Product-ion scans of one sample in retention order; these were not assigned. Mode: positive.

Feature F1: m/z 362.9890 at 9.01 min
(158.964 32)
(181.100 16)
(226.951 100)
(226.982 12)
(227.252 5)
(228.956 17)
(229.953 12)
(339.162 13)
(361.141 14)
(361.225 8)
(361.259 17)

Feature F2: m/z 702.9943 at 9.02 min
(158.959 11)
(162.999 14)
(226.948 100)
(294.934 21)
(362.932 17)
(430.920 32)
(430.957 11)
(566.886 53)
(571.044 11)
(634.882 12)
(673.294 13)
(700.920 11)
(700.969 12)
(701.399 12)

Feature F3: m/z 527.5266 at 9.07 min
(216.916 21)
(226.950 25)
(252.873 26)
(320.860 21)
(331.218 23)
(388.851 24)
(396.219 29)
(403.152 22)
(457.172 21)
(458.957 27)
(459.225 27)
(510.156 22)
(524.247 22)
(525.288 100)

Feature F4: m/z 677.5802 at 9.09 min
(215.118 48)
(226.945 86)
(375.125 45)
(406.948 73)
(406.977 49)
(472.946 43)
(474.945 79)
(475.025 44)
(510.463 54)
(525.420 100)
(528.441 54)
(642.432 45)
(650.202 50)
(673.920 49)

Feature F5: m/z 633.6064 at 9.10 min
(93.067 17)
(158.959 27)
(215.124 18)
(226.947 54)
(228.956 19)
(313.305 26)
(314.315 20)
(350.196 16)
(362.928 100)
(397.115 18)
(430.915 43)
(473.305 18)
(566.891 27)
(630.631 22)

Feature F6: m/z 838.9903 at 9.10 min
(216.937 13)
(226.951 100)
(228.989 16)
(294.948 17)
(362.925 83)
(430.915 22)
(431.911 13)
(498.901 18)
(647.568 13)
(656.906 14)
(702.866 44)
(704.681 14)
(770.845 31)
(814.497 15)

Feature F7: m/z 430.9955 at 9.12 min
(158.960 15)
(226.952 100)
(227.955 8)
(271.138 8)
(294.929 8)
(296.949 11)
(402.270 9)
(428.234 9)
(428.343 8)
(428.730 9)
(429.179 11)
(429.245 8)
(429.328 8)
(429.383 9)

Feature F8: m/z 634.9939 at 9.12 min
(158.958 42)
(226.950 91)
(227.963 35)
(228.953 20)
(268.957 22)
(287.203 22)
(292.961 32)
(362.926 100)
(430.921 82)
(498.892 19)
(566.895 28)
(628.324 21)
(632.845 21)
(633.442 42)

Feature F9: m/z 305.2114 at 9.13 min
(129.989 65)
(190.994 44)
(238.913 37)
(238.934 17)
(240.015 65)
(275.067 53)
(303.105 58)
(303.145 100)

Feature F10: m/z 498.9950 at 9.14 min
(152.075 10)
(158.964 15)
(162.938 9)
(226.951 100)
(227.951 10)
(294.933 9)
(298.023 9)
(362.922 20)
(370.215 10)
(458.938 12)
(463.272 11)
(485.352 10)
(497.283 9)
(497.406 10)

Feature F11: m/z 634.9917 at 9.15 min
(90.971 14)
(158.963 21)
(219.090 13)
(226.950 100)
(227.954 12)
(232.082 13)
(270.974 13)
(362.924 46)
(363.929 22)
(430.912 65)
(498.879 13)
(567.285 13)
(567.347 12)
(633.441 21)

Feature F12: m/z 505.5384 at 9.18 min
(111.115 35)
(113.127 31)
(127.145 34)
(141.162 41)
(175.133 42)
(197.225 95)
(233.178 26)
(251.187 34)
(255.268 90)
(256.267 30)
(313.310 100)
(314.309 37)
(437.239 40)
(503.343 38)

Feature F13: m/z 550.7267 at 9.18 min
(133.074 7)
(226.950 5)
(267.318 5)
(281.935 7)
(296.327 13)
(298.346 100)
(299.348 25)
(300.353 8)
(413.242 5)
(495.473 5)
(508.800 6)
(547.344 5)
(548.320 6)
(548.615 11)

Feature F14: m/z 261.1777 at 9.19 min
(258.786 25)
(258.888 14)
(259.077 100)
(259.116 53)

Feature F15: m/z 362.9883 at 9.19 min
(158.966 11)
(226.952 100)
(227.005 11)
(227.951 10)
(229.004 8)
(292.967 11)
(296.894 10)
(307.167 15)
(320.949 9)
(342.317 13)
(361.107 7)
(361.135 7)
(361.220 8)

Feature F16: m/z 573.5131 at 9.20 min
(163.070 100)
(170.104 88)
(212.105 95)
(226.953 67)
(232.892 73)
(242.918 82)
(298.975 62)
(338.232 67)
(429.348 65)
(460.868 63)
(562.858 90)
(570.320 65)
(571.334 67)
(571.715 93)

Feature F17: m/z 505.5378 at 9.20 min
(117.089 32)
(132.987 25)
(139.149 24)
(175.128 22)
(197.226 71)
(198.227 26)
(233.171 28)
(255.266 82)
(256.268 29)
(313.309 100)
(314.311 37)
(320.861 26)
(437.251 39)
(441.293 24)

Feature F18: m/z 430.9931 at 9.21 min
(90.971 11)
(158.960 17)
(159.118 15)
(226.951 100)
(283.114 11)
(291.889 11)
(292.954 11)
(362.929 35)
(363.186 11)
(428.388 11)
(428.734 13)
(429.189 12)
(429.235 14)
(429.323 11)

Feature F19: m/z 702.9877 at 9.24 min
(226.951 100)
(228.956 29)
(270.971 18)
(348.018 21)
(370.090 20)
(430.909 60)
(566.884 67)
(567.880 20)
(634.879 29)
(673.264 25)
(677.245 25)
(699.516 20)
(700.036 19)
(700.511 23)

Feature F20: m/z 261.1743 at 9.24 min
(230.099 38)
(259.080 68)
(259.113 100)

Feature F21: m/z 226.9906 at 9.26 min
(141.170 8)
(143.957 24)
(158.963 100)
(159.056 5)
(165.965 22)
(171.097 22)
(182.079 13)
(183.093 25)
(187.118 18)
(187.979 15)
(203.030 16)
(211.121 20)

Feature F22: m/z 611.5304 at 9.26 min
(226.955 62)
(251.017 49)
(265.960 49)
(270.978 53)
(405.845 54)
(474.944 80)
(505.118 50)
(540.887 100)
(540.919 51)
(541.253 69)
(566.003 51)
(577.387 56)
(595.430 67)
(609.318 60)

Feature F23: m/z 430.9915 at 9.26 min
(92.975 8)
(158.960 31)
(226.950 100)
(228.965 12)
(256.962 7)
(294.948 9)
(303.066 6)
(362.930 8)
(363.281 7)
(365.260 8)
(428.228 8)
(428.318 9)
(429.313 9)
(429.383 9)

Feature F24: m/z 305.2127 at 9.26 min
(90.971 62)
(138.926 76)
(154.084 76)
(216.866 51)
(223.114 76)
(236.982 100)
(303.112 87)
(303.191 71)

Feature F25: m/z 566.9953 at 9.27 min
(205.105 16)
(226.949 100)
(294.938 36)
(300.998 24)
(315.219 19)
(362.926 88)
(363.926 16)
(430.914 64)
(431.917 20)
(459.324 20)
(522.604 17)
(564.456 17)
(565.212 16)
(565.316 17)

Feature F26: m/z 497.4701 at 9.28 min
(159.968 9)
(161.011 9)
(226.950 100)
(227.959 11)
(294.933 30)
(362.925 25)
(429.167 12)
(436.173 9)
(455.315 12)
(456.313 10)
(476.951 10)
(494.177 10)
(494.560 11)
(495.347 10)

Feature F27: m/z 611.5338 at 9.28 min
(135.005 46)
(200.949 55)
(226.955 44)
(227.957 52)
(252.867 42)
(270.979 53)
(271.987 43)
(283.262 75)
(315.003 43)
(420.106 44)
(474.934 100)
(545.041 51)
(609.357 58)
(609.399 52)

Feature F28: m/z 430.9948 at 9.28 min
(158.960 16)
(226.952 100)
(227.953 6)
(249.103 8)
(256.892 7)
(283.305 8)
(294.940 15)
(295.104 8)
(312.297 8)
(319.056 9)
(362.926 15)
(371.154 8)
(429.022 10)
(429.312 12)

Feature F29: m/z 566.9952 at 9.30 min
(158.963 52)
(226.951 81)
(227.967 12)
(243.952 13)
(362.930 33)
(430.913 100)
(463.281 15)
(498.897 22)
(500.910 12)
(522.318 12)
(547.622 11)
(562.822 11)
(564.346 11)
(565.406 13)

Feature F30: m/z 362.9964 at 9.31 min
(158.963 18)
(158.986 8)
(160.873 4)
(173.078 11)
(182.173 10)
(226.950 100)
(227.955 5)
(228.084 7)
(228.956 6)
(229.936 4)
(252.871 9)
(281.043 10)
(361.110 14)
(361.170 20)

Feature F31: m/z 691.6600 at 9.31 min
(177.016 50)
(187.094 51)
(197.232 78)
(200.952 51)
(270.976 49)
(321.192 56)
(341.152 52)
(362.934 100)
(420.883 55)
(430.914 97)
(602.296 54)
(655.046 74)
(672.196 65)
(688.643 52)

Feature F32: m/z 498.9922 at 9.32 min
(158.960 15)
(226.951 100)
(227.015 21)
(227.961 12)
(279.897 13)
(298.020 12)
(362.930 23)
(426.188 15)
(433.229 12)
(456.327 14)
(496.327 13)
(497.241 20)
(497.323 13)
(497.378 31)

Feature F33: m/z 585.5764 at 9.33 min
(135.000 30)
(175.954 34)
(378.900 31)
(401.944 31)
(406.953 31)
(433.105 32)
(483.221 34)
(489.056 34)
(528.452 32)
(550.331 40)
(582.452 33)
(582.953 36)
(583.335 100)
(583.403 34)

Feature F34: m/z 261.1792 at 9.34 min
(106.061 57)
(107.969 44)
(111.082 59)
(148.078 56)
(240.898 30)
(259.079 100)
(259.115 60)

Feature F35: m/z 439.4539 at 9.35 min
(233.914 12)
(243.129 17)
(301.205 14)
(371.170 17)
(434.327 7)
(434.658 9)
(437.143 14)
(437.176 10)
(437.237 100)

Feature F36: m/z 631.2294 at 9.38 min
(226.949 97)
(226.997 27)
(270.978 23)
(319.227 32)
(349.195 27)
(362.875 22)
(362.928 100)
(430.915 26)
(451.384 32)
(488.871 26)
(492.255 28)
(574.312 25)
(628.474 22)
(629.484 34)

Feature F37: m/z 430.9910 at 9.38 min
(158.957 17)
(226.950 100)
(226.995 11)
(227.934 7)
(237.044 8)
(295.945 8)
(298.023 7)
(362.921 7)
(397.254 7)
(428.306 7)
(428.734 8)
(428.953 8)
(429.258 7)
(429.321 15)

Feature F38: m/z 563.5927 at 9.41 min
(113.132 21)
(135.005 21)
(140.149 19)
(158.084 25)
(158.966 21)
(193.049 20)
(226.953 100)
(251.184 33)
(313.304 20)
(362.927 93)
(371.339 24)
(430.912 59)
(561.039 23)
(561.914 21)

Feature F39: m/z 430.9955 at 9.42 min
(95.082 9)
(158.960 15)
(226.950 100)
(227.952 7)
(294.945 17)
(296.871 8)
(362.928 23)
(363.923 7)
(375.191 7)
(428.286 9)
(428.517 9)
(429.209 14)
(429.251 8)
(429.317 12)

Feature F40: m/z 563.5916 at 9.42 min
(117.085 21)
(128.953 22)
(226.951 100)
(255.265 29)
(294.937 31)
(300.992 20)
(313.308 24)
(362.923 76)
(430.911 58)
(530.288 20)
(530.907 27)
(561.039 20)
(561.251 21)
(561.402 43)

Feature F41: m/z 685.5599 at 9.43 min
(130.008 34)
(230.117 37)
(285.006 42)
(313.286 32)
(364.937 32)
(463.787 37)
(479.245 30)
(483.230 29)
(545.232 29)
(619.531 35)
(625.500 30)
(655.352 32)
(683.437 100)
(683.588 40)

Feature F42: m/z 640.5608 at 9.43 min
(226.956 68)
(243.956 75)
(311.317 62)
(331.262 60)
(430.917 65)
(557.252 74)
(562.813 100)
(569.317 78)
(606.410 69)
(610.312 71)
(621.417 69)
(622.692 68)
(637.450 60)
(638.902 60)

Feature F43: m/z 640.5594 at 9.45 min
(202.985 64)
(226.948 100)
(243.117 77)
(283.259 54)
(305.145 87)
(330.748 70)
(362.913 59)
(573.359 65)
(622.165 70)
(634.258 62)
(637.306 58)
(637.467 59)
(638.395 87)
(638.651 58)

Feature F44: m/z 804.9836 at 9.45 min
(226.951 100)
(256.962 20)
(294.943 24)
(309.984 21)
(362.929 24)
(398.913 21)
(430.909 37)
(498.897 37)
(634.892 26)
(770.853 21)
(794.665 22)
(801.576 55)
(802.569 53)
(803.445 27)

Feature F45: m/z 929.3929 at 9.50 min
(150.975 69)
(226.950 76)
(237.108 55)
(252.874 51)
(270.978 92)
(362.924 50)
(415.267 52)
(430.041 70)
(566.881 100)
(624.888 56)
(679.899 51)
(859.519 71)
(896.042 72)
(927.396 64)

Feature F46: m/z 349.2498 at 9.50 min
(197.976 18)
(218.181 97)
(220.784 32)
(310.205 71)
(347.168 100)

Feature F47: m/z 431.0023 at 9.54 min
(158.963 17)
(226.952 100)
(227.855 13)
(227.954 11)
(294.941 37)
(361.198 11)
(362.924 78)
(363.920 21)
(367.117 13)
(375.213 12)
(428.228 23)
(428.744 15)
(429.319 12)
(429.352 11)

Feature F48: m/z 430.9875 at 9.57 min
(158.962 19)
(166.100 10)
(226.950 100)
(227.954 15)
(294.939 14)
(295.941 6)
(303.104 7)
(309.291 7)
(311.309 10)
(351.250 6)
(362.924 39)
(428.235 8)
(428.307 7)
(429.308 12)

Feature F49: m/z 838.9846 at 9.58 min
(142.868 16)
(158.963 16)
(226.950 100)
(362.923 44)
(367.121 15)
(430.911 40)
(566.882 16)
(634.873 21)
(702.866 45)
(770.844 18)
(821.558 16)
(823.806 17)
(836.781 16)
(836.947 15)

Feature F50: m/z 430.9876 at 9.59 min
(158.962 8)
(226.950 100)
(227.953 9)
(228.968 9)
(252.889 10)
(294.938 29)
(310.285 9)
(361.107 8)
(362.928 39)
(363.979 8)
(428.234 17)
(429.130 8)
(429.319 9)
(429.362 16)

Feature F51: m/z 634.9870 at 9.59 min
(158.016 11)
(226.949 100)
(265.960 11)
(362.924 76)
(430.914 52)
(498.899 51)
(499.904 20)
(566.892 49)
(568.869 12)
(569.344 13)
(592.293 15)
(632.446 12)
(633.001 15)
(633.433 37)

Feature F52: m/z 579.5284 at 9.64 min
(163.943 77)
(242.925 100)
(243.943 87)
(294.066 52)
(311.931 71)
(362.936 72)
(440.222 80)
(476.188 59)
(493.245 58)
(525.852 55)
(576.899 68)
(577.263 71)
(577.382 52)
(577.511 64)

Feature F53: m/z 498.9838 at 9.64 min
(112.939 9)
(122.094 8)
(158.963 14)
(162.944 7)
(226.951 100)
(227.960 7)
(228.959 15)
(273.058 7)
(294.936 16)
(362.926 12)
(456.837 8)
(497.245 8)
(497.354 8)
(497.418 30)

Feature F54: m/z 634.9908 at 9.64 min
(158.963 29)
(176.136 13)
(208.237 13)
(226.951 85)
(295.952 14)
(312.227 13)
(362.927 100)
(430.913 66)
(431.919 33)
(498.901 17)
(566.893 13)
(632.103 19)
(633.409 17)
(633.446 20)

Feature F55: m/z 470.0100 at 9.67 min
(116.050 65)
(116.986 54)
(197.967 50)
(265.968 100)
(320.857 21)
(385.883 58)
(401.931 58)
(412.159 63)
(452.365 46)
(468.276 94)

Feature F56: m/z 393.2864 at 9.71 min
(120.982 57)
(135.000 100)
(149.019 72)
(173.083 81)
(226.946 72)
(255.955 62)
(329.244 72)
(391.213 57)

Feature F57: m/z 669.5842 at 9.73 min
(158.970 26)
(226.952 100)
(283.269 21)
(312.305 21)
(362.928 29)
(430.921 21)
(440.958 19)
(505.186 20)
(605.910 21)
(634.878 32)
(645.457 24)
(651.766 29)
(666.113 21)
(667.757 20)

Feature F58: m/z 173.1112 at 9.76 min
(106.950 85)
(131.906 91)
(158.094 85)
(158.114 100)
(158.968 82)
(160.109 61)
(165.130 57)

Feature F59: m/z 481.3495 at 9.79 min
(128.953 58)
(210.050 51)
(223.780 80)
(274.155 45)
(328.220 49)
(345.909 52)
(362.929 74)
(365.188 75)
(411.215 48)
(414.862 52)
(439.127 100)
(440.143 53)
(442.124 45)
(443.284 62)

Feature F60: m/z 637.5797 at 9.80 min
(158.970 19)
(226.949 76)
(228.960 17)
(283.261 16)
(294.940 21)
(301.218 16)
(313.325 15)
(362.927 82)
(363.957 19)
(430.914 100)
(431.929 28)
(615.929 16)
(634.122 18)
(634.448 19)

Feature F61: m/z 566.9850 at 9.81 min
(158.965 26)
(180.959 8)
(226.950 40)
(294.938 9)
(317.258 7)
(362.924 14)
(430.912 100)
(431.926 9)
(432.906 11)
(434.004 8)
(463.265 6)
(469.232 7)
(498.902 9)
(534.374 9)

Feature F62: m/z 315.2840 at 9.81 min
(180.101 63)
(245.113 100)
(269.069 67)
(311.304 10)
(312.899 29)
(313.205 61)
(313.230 73)
(313.368 78)

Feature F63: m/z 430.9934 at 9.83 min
(127.850 6)
(158.965 8)
(226.950 100)
(227.950 7)
(295.940 9)
(317.873 8)
(345.971 7)
(362.927 13)
(375.198 6)
(397.737 8)
(398.201 6)
(428.215 10)
(428.318 7)
(429.317 7)

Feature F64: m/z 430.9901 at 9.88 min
(158.968 14)
(164.145 5)
(224.942 6)
(226.951 100)
(227.954 6)
(228.953 10)
(259.081 6)
(294.932 9)
(296.027 6)
(298.016 8)
(362.924 11)
(415.275 7)
(428.347 7)
(429.196 7)

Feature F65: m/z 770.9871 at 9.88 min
(158.965 13)
(226.951 100)
(294.936 17)
(362.922 32)
(401.959 11)
(430.910 11)
(498.898 22)
(566.886 16)
(567.888 16)
(634.875 40)
(702.864 15)
(767.612 11)
(768.214 13)
(768.533 14)

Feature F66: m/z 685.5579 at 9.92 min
(158.961 17)
(185.077 16)
(257.134 15)
(287.157 21)
(362.929 24)
(417.911 23)
(427.257 14)
(447.916 17)
(467.225 17)
(605.890 20)
(611.354 15)
(617.489 15)
(661.785 19)
(683.440 100)

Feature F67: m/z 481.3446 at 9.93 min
(184.893 81)
(351.161 55)
(410.948 58)
(411.166 66)
(413.910 56)
(463.298 100)
(469.956 47)
(478.287 59)
(478.774 69)
(479.132 56)
(479.240 69)
(479.371 53)
(479.406 63)
(479.449 55)

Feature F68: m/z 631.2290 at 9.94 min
(90.975 19)
(226.950 100)
(226.975 29)
(227.957 22)
(282.242 25)
(294.935 22)
(354.020 19)
(362.925 100)
(427.875 26)
(430.914 88)
(498.903 35)
(566.902 20)
(600.433 19)
(628.979 23)

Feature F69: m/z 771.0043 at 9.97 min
(158.960 7)
(226.950 100)
(227.951 11)
(362.928 22)
(430.917 11)
(634.875 35)
(635.874 12)
(685.441 8)
(702.861 15)
(735.044 8)
(741.754 11)
(750.984 8)
(758.040 9)
(767.529 9)

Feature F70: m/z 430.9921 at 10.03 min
(158.961 14)
(212.140 7)
(226.951 100)
(227.954 11)
(253.060 11)
(283.259 5)
(289.088 6)
(312.160 8)
(320.868 9)
(397.241 14)
(428.223 11)
(429.262 7)
(429.328 6)
(429.365 8)

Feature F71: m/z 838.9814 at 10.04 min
(207.953 24)
(215.062 22)
(226.952 100)
(294.945 26)
(354.896 30)
(362.929 59)
(396.900 21)
(430.913 45)
(432.914 22)
(436.860 22)
(496.919 23)
(498.901 42)
(702.857 57)
(804.076 23)

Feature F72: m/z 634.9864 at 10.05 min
(158.962 49)
(226.952 100)
(294.933 33)
(359.016 25)
(362.925 83)
(430.912 61)
(466.215 24)
(498.910 19)
(503.166 19)
(547.985 20)
(566.902 27)
(599.525 19)
(631.075 19)
(633.371 21)

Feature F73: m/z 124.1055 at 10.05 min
(103.952 4)
(106.063 19)
(107.071 26)
(107.085 8)
(120.077 9)
(121.091 10)
(121.115 7)
(121.967 10)
(122.095 100)

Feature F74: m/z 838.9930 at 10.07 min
(173.083 19)
(200.960 25)
(226.949 100)
(227.958 21)
(294.936 17)
(362.921 77)
(430.918 44)
(432.943 16)
(498.898 16)
(566.900 16)
(702.913 18)
(770.844 37)
(802.791 22)
(835.045 19)

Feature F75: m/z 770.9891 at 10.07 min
(158.963 69)
(186.115 25)
(226.951 100)
(228.956 21)
(243.940 23)
(270.984 34)
(294.940 24)
(320.070 32)
(362.933 42)
(364.944 26)
(430.911 34)
(498.900 51)
(566.888 53)
(728.128 42)

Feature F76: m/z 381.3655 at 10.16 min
(120.980 73)
(196.044 17)
(226.947 98)
(243.937 100)
(379.191 52)
(379.247 58)

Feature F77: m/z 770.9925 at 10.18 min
(158.965 31)
(226.948 59)
(253.064 27)
(336.804 31)
(362.928 92)
(430.916 100)
(431.921 27)
(485.315 31)
(498.902 86)
(523.288 26)
(566.892 56)
(634.885 93)
(702.867 29)
(722.900 26)

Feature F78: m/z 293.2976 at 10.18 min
(139.002 39)
(143.125 24)
(158.966 100)
(160.131 82)
(161.138 37)
(163.213 21)
(226.949 95)
(237.093 32)
(265.880 4)
(291.133 34)

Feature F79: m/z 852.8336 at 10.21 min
(158.963 25)
(226.949 32)
(349.196 19)
(430.909 30)
(451.375 90)
(452.385 41)
(481.343 24)
(539.392 63)
(597.432 100)
(598.440 37)
(599.431 25)
(599.483 21)
(816.067 20)
(829.931 18)

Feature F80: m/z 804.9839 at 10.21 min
(158.962 42)
(226.951 100)
(268.965 38)
(354.912 36)
(362.928 47)
(430.922 73)
(466.224 29)
(596.904 26)
(666.822 42)
(702.877 30)
(703.880 30)
(736.870 29)
(747.918 37)
(776.859 33)

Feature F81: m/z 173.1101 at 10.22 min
(130.035 100)
(171.056 94)

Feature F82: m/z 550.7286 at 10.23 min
(226.955 19)
(265.968 12)
(296.321 13)
(298.347 100)
(324.848 11)
(348.747 12)
(362.933 14)
(401.928 12)
(423.389 14)
(430.915 12)
(481.260 15)
(518.330 12)
(548.379 11)
(548.843 14)

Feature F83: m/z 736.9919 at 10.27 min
(158.964 25)
(226.950 100)
(226.983 23)
(265.966 22)
(362.923 33)
(430.917 27)
(566.895 29)
(634.862 26)
(665.560 28)
(677.129 23)
(691.154 22)
(697.445 30)
(702.860 22)
(729.087 27)

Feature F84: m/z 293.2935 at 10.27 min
(121.050 9)
(158.964 17)
(160.132 26)
(195.106 3)
(225.066 4)
(226.952 100)
(227.043 4)
(227.946 16)
(244.961 15)
(273.207 17)

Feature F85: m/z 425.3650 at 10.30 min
(223.113 81)
(238.935 58)
(253.213 75)
(285.284 61)
(297.855 100)
(307.101 49)
(307.289 72)
(309.298 79)
(330.857 42)
(359.241 43)
(383.191 49)
(422.824 57)
(423.221 46)
(423.766 73)

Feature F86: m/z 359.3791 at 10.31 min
(173.175 49)
(218.881 68)
(226.967 56)
(267.291 57)
(291.182 44)
(338.370 46)
(341.337 100)
(342.334 53)
(343.377 38)
(357.285 53)

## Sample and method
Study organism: Homo sapiens
Mass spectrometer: maXis
Preparation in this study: Moist swabs (50% ethanol), extracted in ethanol-water (1:1); reverse-phase C18 LC, ESI positive, Bruker maXis Impact MS/MS.
Project: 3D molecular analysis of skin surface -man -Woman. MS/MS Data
